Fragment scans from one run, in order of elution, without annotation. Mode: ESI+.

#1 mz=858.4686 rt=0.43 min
mz,intensity
178.102,100
858.468,46
419.248,33
391.251,23
224.112,20
179.106,18
566.323,7
392.255,7
179.049,6
293.138,5
320.176,4
440.209,4
587.188,4

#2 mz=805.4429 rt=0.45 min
mz,intensity
419.248,100
178.102,90
373.205,88
391.252,69
596.332,48
150.068,32
420.250,28
387.183,26
597.333,23
374.207,22
392.256,20
210.095,18
320.175,12
179.106,12
805.439,9
224.112,7
164.085,6
388.186,6

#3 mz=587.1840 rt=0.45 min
mz,intensity
587.185,100
178.102,30
486.157,10
499.129,7
558.019,7
585.172,6
514.151,5
135.055,5
485.113,4
179.106,3
487.157,3
148.091,3
267.124,2
133.041,2
559.017,2
164.085,2
358.187,2
585.296,2

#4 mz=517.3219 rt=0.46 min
mz,intensity
517.322,100
361.201,16
515.305,9
363.214,7
362.206,5
346.177,2
105.042,2
515.228,2
121.035,1
137.021,1
178.102,1
514.350,1
484.231,1
205.077,1

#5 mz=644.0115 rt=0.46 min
mz,intensity
178.105,100
512.136,76
644.012,69
642.388,33
306.163,26
377.235,25
405.236,20
525.103,19

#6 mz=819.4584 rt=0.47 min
mz,intensity
178.102,100
405.231,83
359.188,69
582.316,60
377.236,48
238.128,26
583.320,26
419.249,25
406.235,24
150.068,23
819.456,23
415.217,19
360.191,17
391.252,17
378.238,11
179.105,9
306.158,9
554.322,8

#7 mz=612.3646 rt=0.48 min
mz,intensity
148.088,100
347.223,33
375.219,27
238.127,21
150.068,17
196.078,14
612.364,11
149.091,11
376.224,8
194.098,8
348.228,7
276.146,7
239.132,5
134.071,5
377.199,4
172.112,3
165.031,3

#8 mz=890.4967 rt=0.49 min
mz,intensity
178.103,100
663.377,94
391.253,78
664.381,45
419.248,36
890.491,27
637.361,24
566.318,19
392.257,19
872.491,18
325.166,16
179.106,14
210.094,13
873.486,12
224.110,11
665.386,11
440.250,10
567.319,10

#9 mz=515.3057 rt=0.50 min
mz,intensity
515.306,100
361.201,31
513.291,7
362.205,7
359.184,2

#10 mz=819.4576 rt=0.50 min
mz,intensity
178.102,100
405.232,79
582.316,64
359.188,48
377.236,39
238.128,33
419.248,30
583.320,26
391.251,25
150.068,23
819.457,21
406.234,19
378.240,15
360.192,14
415.219,13
306.158,12
179.106,12
373.204,10

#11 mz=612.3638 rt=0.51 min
mz,intensity
148.089,100
347.224,42
375.219,29
238.128,23
196.079,19
150.068,16
134.071,14
149.092,11
612.363,11
194.099,10
276.147,9
348.226,9
376.224,8
339.216,6
359.191,3
150.096,3

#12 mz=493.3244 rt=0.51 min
mz,intensity
339.217,100
168.080,94
185.108,56
136.050,44
153.080,15
340.220,14
109.074,13
127.085,11
186.111,7
337.202,7
169.084,6
137.054,6
125.069,5
224.147,5
490.333,4
121.037,3
155.085,3
338.207,3

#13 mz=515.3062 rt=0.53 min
mz,intensity
515.306,100
361.201,30
362.203,9
513.290,7
359.182,3
363.207,2
150.066,1
513.221,1
105.042,1

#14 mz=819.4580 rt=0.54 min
mz,intensity
178.102,100
405.229,57
582.313,43
819.454,31
419.249,21
238.128,20
406.237,19
150.067,18
359.188,17
501.258,17
373.203,15
377.233,15
179.106,15
164.085,15
391.251,15
583.320,12
415.218,12
502.254,7

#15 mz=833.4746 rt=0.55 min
mz,intensity
419.248,100
373.204,88
596.332,64
178.102,55
391.252,53
420.251,26
597.335,25
415.216,23
150.068,21
374.208,21
238.128,19
392.255,13
320.175,8
416.219,6
833.474,6
598.338,5
179.106,5
421.252,4

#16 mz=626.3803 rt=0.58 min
mz,intensity
148.088,100
623.032,37
361.240,28
389.236,23
238.128,14
149.092,12
150.068,11
196.078,10
624.034,10
194.098,10
626.380,9
362.243,7
390.239,6
290.163,6
541.007,4

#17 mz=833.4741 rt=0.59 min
mz,intensity
419.248,100
373.204,86
596.333,60
391.252,49
178.102,48
420.251,27
597.335,25
415.216,23
150.068,20
374.208,19
238.128,17
392.256,11
320.176,7
416.221,6
179.106,5
833.475,5
598.338,5
421.255,3

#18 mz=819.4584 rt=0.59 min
mz,intensity
178.102,100
501.256,33
179.106,13
819.459,12
502.260,10
326.129,6
319.191,4
390.231,4
291.194,4
483.245,3

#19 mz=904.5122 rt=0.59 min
mz,intensity
649.360,100
178.102,68
377.236,60
650.365,44
623.345,23
405.232,21
904.510,21
886.499,19
552.303,17
353.198,16
378.239,14
426.233,13
238.128,12
667.369,10
651.366,10
624.347,10
179.106,9
887.507,9

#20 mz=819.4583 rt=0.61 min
mz,intensity
178.102,100
501.256,27
179.105,12
819.458,10
502.260,8
326.129,6
319.191,4
390.231,4
291.195,3
88.045,3
386.189,3

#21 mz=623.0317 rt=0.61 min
mz,intensity
623.031,100
540.004,84
148.089,33
477.986,31
558.015,26
475.989,18
393.964,17
455.984,15
413.971,12
415.967,11
331.944,11
361.241,10
541.007,9
351.952,8
389.236,7
457.978,6
289.931,5
478.982,4

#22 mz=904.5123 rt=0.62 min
mz,intensity
649.361,100
178.102,64
377.236,62
650.365,44
405.232,22
904.512,20
623.347,20
552.304,17
886.501,17
378.239,16
353.198,16
426.233,15
238.128,10
667.373,10
651.367,10
887.503,10
624.346,9
306.159,7

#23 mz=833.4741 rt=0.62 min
mz,intensity
419.247,100
373.204,93
596.333,63
178.102,58
391.251,50
420.250,30
597.335,28
374.207,25
415.217,23
150.068,21
238.127,20
392.255,10
320.174,8
598.340,7
416.219,7
772.258,6
568.340,5
501.259,5

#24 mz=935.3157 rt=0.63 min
mz,intensity
100.083,100
935.316,43
899.339,37
901.337,16
900.339,16
902.338,7
101.086,5
214.035,3

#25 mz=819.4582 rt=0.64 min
mz,intensity
178.102,100
501.256,26
179.106,13
819.458,10
502.260,8
326.128,6
319.191,4
291.195,3
483.245,3
386.189,3
390.231,3
194.062,3

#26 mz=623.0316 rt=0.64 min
mz,intensity
623.032,100
540.004,78
477.985,29
558.016,26
393.964,18
475.989,17
455.981,15
413.971,11
415.966,11
331.945,9
541.007,8
148.088,8
351.952,7
289.931,5
457.978,5
353.948,4

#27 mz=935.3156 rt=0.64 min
mz,intensity
100.083,100
935.315,37
899.338,36
900.338,19
901.337,18
902.340,7
101.087,6
827.279,3

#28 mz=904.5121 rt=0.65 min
mz,intensity
649.360,100
178.102,66
377.235,55
650.360,43
502.286,31
405.233,29
353.197,28
904.512,26
623.347,26
886.502,25
651.368,17
552.306,16
474.293,15
238.127,14
289.141,13
307.158,12
426.235,12
306.158,12

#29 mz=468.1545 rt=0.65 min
mz,intensity
100.083,100
214.035,61
196.024,51
367.034,26
107.057,24
171.985,24
356.132,9
385.045,9
143.038,7
101.086,7
114.101,7
215.040,6
312.985,6
347.123,6
140.082,5
368.033,5
153.974,5
197.026,4

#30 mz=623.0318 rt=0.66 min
mz,intensity
623.032,100
540.004,93
477.986,34
558.015,29
393.963,23
475.990,22
455.982,18
413.971,14
331.944,12
415.967,12
541.007,9
351.951,8
289.930,6
457.979,6
395.959,4
478.983,4
353.949,4
291.927,4

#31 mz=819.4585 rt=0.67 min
mz,intensity
178.102,100
501.256,26
179.105,12
502.258,10
819.457,9
319.190,5
326.129,5
386.188,4
483.246,4
390.231,4

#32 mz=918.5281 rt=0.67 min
mz,intensity
663.376,100
391.252,60
178.102,60
664.379,45
419.249,23
637.361,22
918.528,21
566.321,18
900.516,17
353.198,17
392.255,14
440.249,12
665.383,10
238.128,10
901.521,10
638.363,9
320.176,9
179.105,8

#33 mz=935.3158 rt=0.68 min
mz,intensity
100.083,100
935.314,42
899.337,40
901.337,20
900.343,17
902.339,7
101.086,6
591.078,5
214.037,4
555.097,4
735.399,3
178.101,3

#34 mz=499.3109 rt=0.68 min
mz,intensity
499.312,100
343.190,10
497.295,8
363.217,7
344.191,3
364.221,2
178.102,2
361.203,2
121.038,1
105.042,1
214.036,1
496.270,1
100.084,1
196.027,1
497.190,1

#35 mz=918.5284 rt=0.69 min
mz,intensity
663.376,100
178.102,78
391.252,70
664.380,45
419.248,24
637.360,22
918.527,22
566.322,19
392.256,17
900.518,16
353.198,16
440.249,14
238.128,10
665.382,10
320.175,10
638.364,9
901.520,9
179.106,9

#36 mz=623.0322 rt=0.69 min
mz,intensity
623.032,100
540.004,82
477.985,29
558.015,26
393.963,19
475.991,18
455.983,16
415.966,12
413.971,10
541.005,9
331.944,9
351.951,7
289.930,5
457.978,4
478.983,4
353.946,4
373.957,4

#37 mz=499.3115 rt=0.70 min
mz,intensity
499.311,100
363.218,13
497.296,13
343.188,12
178.101,7
344.192,3
364.221,3
105.041,2
100.082,2
114.101,1
181.080,1
345.208,1
323.152,1

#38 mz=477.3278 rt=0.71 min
mz,intensity
168.081,100
185.109,68
136.050,51
120.054,47
178.102,43
321.206,43
186.130,32
323.223,29
341.234,21
322.208,18
214.126,14
324.224,11
350.260,10
137.055,9
163.076,7
169.082,7
475.227,6
179.103,6

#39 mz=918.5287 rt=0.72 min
mz,intensity
663.376,100
178.102,85
391.252,74
664.380,43
419.248,26
637.361,23
918.528,22
566.321,18
353.199,18
392.255,17
900.518,16
440.249,15
238.128,12
665.382,11
901.521,11
179.106,10
320.175,10
638.365,10

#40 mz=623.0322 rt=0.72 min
mz,intensity
623.032,100
540.004,83
477.985,32
558.015,29
475.990,20
393.964,19
455.983,15
415.966,13
413.970,12
541.005,10
331.944,10
351.951,6
289.931,6
457.979,5
269.923,5
287.936,4
353.948,4
478.983,4

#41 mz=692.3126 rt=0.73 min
mz,intensity
232.080,100
233.082,14
134.071,12
461.218,8
188.088,6
226.084,3

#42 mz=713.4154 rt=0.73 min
mz,intensity
432.244,100
120.054,90
695.405,76
214.126,44
361.204,36
476.269,34
696.407,29
186.128,24
433.246,22
653.361,16
238.130,14
477.273,11
335.189,9
121.058,9
713.412,8
362.207,8
217.114,8
219.097,8

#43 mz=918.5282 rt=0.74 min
mz,intensity
663.376,100
178.102,83
391.252,71
664.380,44
419.248,24
637.360,22
566.320,21
918.528,21
392.255,17
353.199,17
900.517,17
440.248,14
238.128,13
320.176,12
638.364,10
179.105,10
665.383,9
901.521,9

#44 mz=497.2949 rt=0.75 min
mz,intensity
497.295,100
343.190,23
344.194,6
495.280,4
361.201,3
341.172,1
362.206,1

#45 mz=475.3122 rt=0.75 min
mz,intensity
168.080,100
321.206,65
185.109,63
136.051,57
322.209,15
153.079,14
339.217,12
169.084,10
186.112,7
109.073,6
137.054,5

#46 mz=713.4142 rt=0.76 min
mz,intensity
432.243,100
120.054,96
695.403,81
214.127,53
696.407,47
476.271,42
361.201,39
433.245,28
186.129,25
238.127,21
653.356,17
448.273,13
293.135,13
697.409,13
98.031,12
713.417,10
121.056,10
196.079,9

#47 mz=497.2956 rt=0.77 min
mz,intensity
497.295,100
343.190,23
361.201,10
344.193,6
495.279,4
362.205,2

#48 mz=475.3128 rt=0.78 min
mz,intensity
168.080,100
185.109,62
321.207,54
136.051,48
339.218,17
153.079,12
322.210,12
169.083,10
109.073,7
186.111,7
137.054,6
340.221,4
127.086,3

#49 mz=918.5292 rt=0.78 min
mz,intensity
663.376,100
178.102,77
391.252,76
664.379,47
419.250,28
918.528,22
637.360,22
353.199,20
566.321,20
900.517,17
392.255,16
440.250,15
320.175,11
901.523,10
665.383,9
238.128,9
638.362,8
179.105,7

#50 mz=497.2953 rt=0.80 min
mz,intensity
497.295,100
343.190,17
361.201,16
495.279,5
344.193,4
362.204,4
359.183,1
341.173,1

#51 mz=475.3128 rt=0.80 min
mz,intensity
168.080,100
185.109,66
136.051,54
321.206,46
339.218,37
153.079,12
169.084,11
340.221,10
322.210,9
109.073,8
186.111,8
137.053,6
127.086,6

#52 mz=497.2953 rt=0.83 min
mz,intensity
497.295,100
361.202,22
343.189,12
495.279,5
362.205,4
344.193,2
359.185,2
363.206,1
341.174,1

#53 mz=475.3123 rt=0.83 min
mz,intensity
168.080,100
185.108,69
136.051,56
339.219,46
321.207,29
153.079,15
340.222,11
186.111,11
169.084,11
109.073,10
322.211,6
127.086,6
137.054,5
337.202,4
108.053,3

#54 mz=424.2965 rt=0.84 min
mz,intensity
182.097,100
175.091,35
114.101,32
164.085,32
360.246,26
165.070,23
392.273,19
183.097,17
147.056,17
135.054,11
148.986,8
119.058,8
422.306,7
149.036,7
95.054,7
105.042,7
231.063,7
81.037,6

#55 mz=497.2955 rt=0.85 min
mz,intensity
497.295,100
361.202,27
495.279,6
343.190,5
362.205,4
344.193,4
359.188,2
345.191,1

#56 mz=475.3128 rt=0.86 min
mz,intensity
168.080,100
185.109,57
339.218,55
136.051,52
109.074,14
169.085,12
340.220,12
153.078,12
127.085,11
321.206,10
186.110,9
155.083,5
125.069,5
322.211,4
137.056,4
307.192,3

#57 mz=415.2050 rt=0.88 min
mz,intensity
119.059,100
135.055,17
107.056,7
120.063,7
91.024,6

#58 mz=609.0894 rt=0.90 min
mz,intensity
196.023,100
214.036,64
171.986,22
215.038,10
178.012,10
198.020,7
197.027,7
159.983,6
153.972,5
107.059,4
172.988,4
207.018,4
171.034,3
143.039,3

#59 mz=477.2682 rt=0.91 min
mz,intensity
477.268,100
343.190,11
168.081,6
339.221,5
475.249,5
185.108,3
344.190,3
327.158,2
136.052,2
109.072,2
321.210,1
125.070,1
340.222,1
95.020,1
328.163,1
342.184,1
397.102,1

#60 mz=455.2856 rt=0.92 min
mz,intensity
168.080,100
136.051,24
185.109,21
169.084,17
321.206,17
79.022,13
91.025,7
135.056,6
105.042,5
153.080,5
95.020,5
322.208,5
150.066,4
107.060,3

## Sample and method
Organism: Moorena bouillonii
Instrument: impact HD
Latitude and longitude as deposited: 13.45 N, 144.66 E
Shrimp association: shrimp
Setting: Guam
Material: cyanobacterial biomass
Extract: dichloromethane-methanol (2:1)
Project: Moorena bouillonii extracts
